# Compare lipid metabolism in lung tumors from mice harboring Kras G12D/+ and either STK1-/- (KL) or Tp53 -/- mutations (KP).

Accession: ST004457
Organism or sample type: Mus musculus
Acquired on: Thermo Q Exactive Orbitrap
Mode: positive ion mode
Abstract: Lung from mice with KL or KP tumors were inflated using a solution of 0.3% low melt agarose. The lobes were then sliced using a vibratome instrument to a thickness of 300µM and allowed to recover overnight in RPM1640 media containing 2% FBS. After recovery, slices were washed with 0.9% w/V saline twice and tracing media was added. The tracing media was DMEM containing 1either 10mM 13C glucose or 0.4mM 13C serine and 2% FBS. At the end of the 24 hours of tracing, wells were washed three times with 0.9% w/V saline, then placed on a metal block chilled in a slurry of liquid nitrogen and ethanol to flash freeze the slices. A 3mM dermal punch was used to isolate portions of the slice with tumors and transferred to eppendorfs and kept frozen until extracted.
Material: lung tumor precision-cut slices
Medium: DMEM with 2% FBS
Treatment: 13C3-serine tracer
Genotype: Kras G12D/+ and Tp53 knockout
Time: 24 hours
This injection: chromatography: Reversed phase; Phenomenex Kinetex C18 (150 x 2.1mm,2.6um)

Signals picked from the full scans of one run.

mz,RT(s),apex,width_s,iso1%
978.761,994,1.4e6,14,-
799.812,994,8.9e5,12,68
798.808,994,7.8e5,13,-
1128.316,995,3.1e6,7,111
782.755,995,2.8e6,13,-
795.798,995,1.5e6,12,-
603.536,995,1.3e6,18,44
635.597,995,7.0e5,7,-
783.758,996,4.3e6,12,53
867.812,996,4.2e6,25,50
774.728,996,3.6e6,13,-
864.801,996,3.6e6,28,-
780.748,996,3.5e6,12,-
786.768,996,2.0e6,13,-
901.745,996,1.9e6,21,-
777.738,996,5.1e6,13,72
526.482,996,7.0e5,12,-
781.751,997,5.5e6,12,-
775.731,997,4.2e6,12,-
547.528,997,1.4e6,7,30
797.805,997,1.4e6,9,-
792.788,997,1.3e6,12,-
796.801,997,8.7e5,12,-
773.724,998,7.2e6,13,-
974.810,998,6.8e6,17,-
779.745,998,5.2e6,13,-
900.743,998,3.7e6,21,-
529.498,998,3.6e6,7,-
776.734,998,3.5e6,13,-
967.821,998,2.6e6,9,-
789.778,998,2.5e6,13,78
865.805,998,2.2e6,23,-
977.759,998,1.6e6,13,-
776.673,998,1.3e6,12,57
925.778,998,1.1e6,19,57
546.525,999,3.7e6,7,-
969.825,999,9.1e5,3,-
530.501,1000,1.5e6,8,-
809.491,1000,2.6e6,7,44
844.685,1001,1.3e6,7,62
628.624,1001,1.1e6,8,57
593.587,1002,1.2e6,7,-
594.590,1002,8.0e5,5,-
784.645,1002,1.0e6,8,-
611.597,1003,1.1e6,7,-
888.766,1003,8.7e5,8,-
973.726,1005,5.0e6,25,73
932.806,1005,2.0e6,25,-
992.710,1005,1.9e6,24,56
989.699,1005,1.5e6,14,-
638.587,1005,1.3e6,12,49
959.746,1005,1.2e6,18,86
661.613,1005,9.3e5,16,66
907.797,1005,8.6e5,14,-
916.687,1005,7.4e5,20,-
976.735,1005,6.9e6,25,67
918.695,1005,1.6e6,24,-
696.650,1005,1.2e6,17,52
1001.790,1005,9.1e5,13,-
1048.833,1005,7.4e5,16,-
840.767,1005,7.2e5,12,-
931.794,1006,9.0e5,42,-
1011.906,1006,8.1e5,44,-
680.692,1007,6.0e6,8,68
933.810,1007,1.4e6,21,-
1008.895,1007,1.2e6,36,-
863.692,1007,8.1e6,13,64
859.749,1007,2.6e6,28,-
842.805,1007,2.3e6,16,-
885.673,1007,1.7e6,12,75
710.629,1007,1.2e6,13,61
915.683,1007,1.2e6,24,-
883.727,1007,1.1e6,12,-
990.702,1007,1.0e6,20,-
938.817,1007,9.0e5,18,-
1013.803,1007,8.6e5,14,-
956.798,1008,3.0e6,18,-
935.770,1008,8.6e5,11,57
857.742,1008,1.8e6,27,-
882.725,1009,4.6e6,13,-
841.802,1009,4.1e6,16,-
865.699,1009,1.9e6,12,-
1009.898,1009,9.8e5,24,-
860.752,1009,1.7e6,25,-
843.808,1009,8.6e5,12,-
1005.859,1009,8.1e5,23,-
933.764,1010,3.7e6,13,66
930.756,1010,3.1e6,16,60
627.535,1010,1.5e6,10,-
572.540,1010,1.2e6,7,49
1502.009,1010,1.2e6,10,78
1003.852,1010,9.2e5,32,-
1480.027,1011,1.7e6,12,99
886.733,1011,1.1e6,18,-
1497.054,1011,2.2e6,10,-
1499.061,1011,1.0e6,10,-
726.697,1011,8.3e5,13,-
830.760,1012,5.8e6,19,59
836.797,1012,1.4e6,24,-
939.786,1012,9.2e5,24,-
555.513,1012,7.4e5,7,46
932.764,1012,9.1e5,15,-
1498.057,1013,1.9e6,12,-
535.508,1013,1.4e6,16,43
1482.034,1013,7.6e5,8,-
885.731,1013,2.0e6,18,-
725.694,1013,1.2e6,18,-
837.800,1013,1.1e6,20,56
832.766,1013,1.0e6,15,44
904.726,1013,9.7e5,15,-
902.720,1014,6.3e6,25,-
1021.796,1014,4.7e6,13,71
895.717,1014,3.4e6,21,-
1019.789,1014,2.9e6,16,-
900.713,1014,2.6e6,26,-
522.524,1014,1.1e6,7,50
505.498,1014,7.6e5,7,-
941.827,1014,7.0e5,18,76
945.732,1014,9.5e5,5,-
909.732,1014,8.7e5,11,-
647.573,1015,1.8e6,14,48
642.618,1015,9.1e5,15,-
1020.792,1015,1.4e6,14,-
693.695,1015,1.3e6,7,-
839.745,1015,7.4e5,15,-
561.524,1016,9.2e5,28,54
647.503,1016,7.5e5,25,-
1018.785,1016,4.1e6,12,-
919.697,1016,8.3e5,21,-
878.798,1017,2.4e6,23,16
692.691,1017,2.4e6,9,-
674.681,1017,1.7e6,9,54
985.899,1017,1.2e6,73,-
660.614,1017,7.2e5,50,-
901.717,1017,1.1e6,23,-
835.795,1018,5.0e6,24,-
900.774,1018,3.5e6,23,21
1403.996,1018,9.0e5,8,-
896.721,1018,2.1e6,20,-
917.812,1018,7.5e5,12,-
927.775,1019,8.4e5,10,-
904.796,1019,1.9e6,17,55
1421.022,1019,9.6e5,9,78
576.507,1019,9.2e5,20,-
1731.537,1019,7.8e5,10,102
899.711,1020,4.2e6,27,-
903.723,1020,3.3e6,21,-
916.809,1020,1.4e6,13,-
942.695,1020,1.4e6,10,-
1077.930,1020,9.4e5,21,78
1404.999,1020,7.2e5,10,48
881.747,1020,2.7e6,17,-
924.777,1020,2.7e6,16,-
722.666,1020,2.2e6,12,48
760.645,1020,1.7e6,8,56
1736.492,1020,7.2e5,15,88
898.786,1022,5.7e6,9,-
578.523,1022,9.5e5,25,-
836.771,1022,8.1e6,21,-
926.720,1022,5.7e6,15,56
923.710,1022,4.5e6,14,-
723.605,1022,7.6e5,17,-
810.660,1022,7.2e5,14,76
824.749,1023,1.5e6,9,73
856.739,1024,3.0e6,27,-
924.714,1024,2.8e6,15,43
906.782,1024,1.9e6,27,-
720.657,1024,1.7e6,15,-
838.777,1024,1.3e6,21,-
687.628,1024,1.3e6,7,41
887.788,1024,1.3e6,16,-
886.785,1026,1.6e6,17,-
837.774,1026,4.7e6,21,-
878.720,1026,3.2e6,29,-
577.519,1026,2.2e6,30,-
966.703,1026,1.3e6,33,-
986.792,1026,1.0e6,9,-
1452.998,1026,8.0e5,12,-
914.780,1027,1.1e6,26,-
824.713,1027,1.0e6,9,72
894.696,1027,9.1e5,7,-
840.766,1027,6.9e5,10,75
812.784,1028,2.7e6,16,-
736.645,1028,2.9e6,12,46
1448.042,1029,1.6e6,13,-
1451.994,1029,9.5e5,13,-
851.763,1029,8.2e5,13,-
809.774,1029,6.2e6,25,-
1430.013,1029,1.7e6,9,-
837.755,1029,9.4e5,14,-
549.488,1029,9.0e5,31,56
915.786,1030,7.8e5,14,-
1432.019,1030,7.7e5,8,-
906.755,1030,4.8e6,32,66
821.814,1030,1.8e6,12,-
802.750,1031,6.2e6,28,-
823.821,1031,9.2e5,13,57
811.780,1031,4.5e6,14,-
810.777,1031,3.6e6,16,-
817.801,1031,2.7e6,13,64
